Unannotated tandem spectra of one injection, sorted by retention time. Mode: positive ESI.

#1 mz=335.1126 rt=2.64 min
71.050  5
121.065  3
149.060  27
159.044  6
161.060  7
163.039  4
173.060  6
174.068  8
175.039  16
190.063  8
191.070  100
273.112  3
317.102  100
335.111  7

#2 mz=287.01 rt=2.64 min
131.049  1
145.065  1
173.060  1
201.055  49
229.049  20
251.032  46
287.008  100

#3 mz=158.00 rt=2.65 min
78.998  14
97.008  48
106.992  28
125.003  100
139.018  5
148.019  2
158.003  2

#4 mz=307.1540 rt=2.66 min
57.071  10
120.081  5
159.081  9
161.060  5
174.068  6
189.091  14
205.086  28
217.122  6
245.118  11
247.133  6
261.149  25
271.133  7
289.144  18
307.154  100

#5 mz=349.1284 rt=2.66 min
57.071  5
161.060  18
162.068  12
163.075  2
175.076  4
189.055  29
190.063  6
191.070  41
201.055  2
203.071  3
207.065  31
247.060  3
265.071  3
349.128  100

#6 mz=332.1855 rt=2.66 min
57.071  5
70.066  1
84.081  1
86.097  1
160.076  2
171.104  7
198.091  10
200.070  4
201.078  4
216.102  12
228.065  1
256.170  5
300.159  28
332.186  100

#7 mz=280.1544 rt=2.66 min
55.055  4
72.081  6
87.081  2
103.055  3
105.070  5
117.070  9
119.073  5
120.081  4
121.065  8
129.071  3
174.128  37
220.133  34
234.149  100
280.154  33

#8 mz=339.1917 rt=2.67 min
94.066  24
96.081  12
120.081  39
122.097  45
138.091  76
162.092  14
164.071  55
180.102  33
190.086  37
208.097  80
251.175  27
297.181  42
321.181  46
339.191  100

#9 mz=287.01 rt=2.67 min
145.065  1
159.044  1
201.055  39
229.050  21
251.032  45
287.008  100

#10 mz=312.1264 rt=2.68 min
61.012  38
87.027  13
91.055  18
105.070  27
121.065  14
130.065  11
132.081  19
133.032  44
158.096  20
218.118  43
252.105  70
266.121  99
267.023  16
312.126  100

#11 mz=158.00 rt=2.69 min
78.998  14
97.008  45
106.992  27
125.003  100
139.018  5
148.019  2
158.003  2

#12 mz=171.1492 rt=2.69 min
53.940  1
55.055  11
69.071  6
72.045  53
83.086  12
89.072  56
97.008  4
120.024  1
126.956  5
130.008  3
144.966  3
146.962  1
148.018  7
171.149  100

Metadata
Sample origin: Nigrospora oryzae
MS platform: Q Exactive Plus
Preparation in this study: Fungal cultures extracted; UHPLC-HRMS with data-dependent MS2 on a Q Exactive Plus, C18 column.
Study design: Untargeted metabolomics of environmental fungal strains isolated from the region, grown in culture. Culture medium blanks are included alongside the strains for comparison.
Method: UHPLC-HRMS ddMS2 C18 Q Exactive Plus
Dataset: environmental fungi dataset 01
Tags: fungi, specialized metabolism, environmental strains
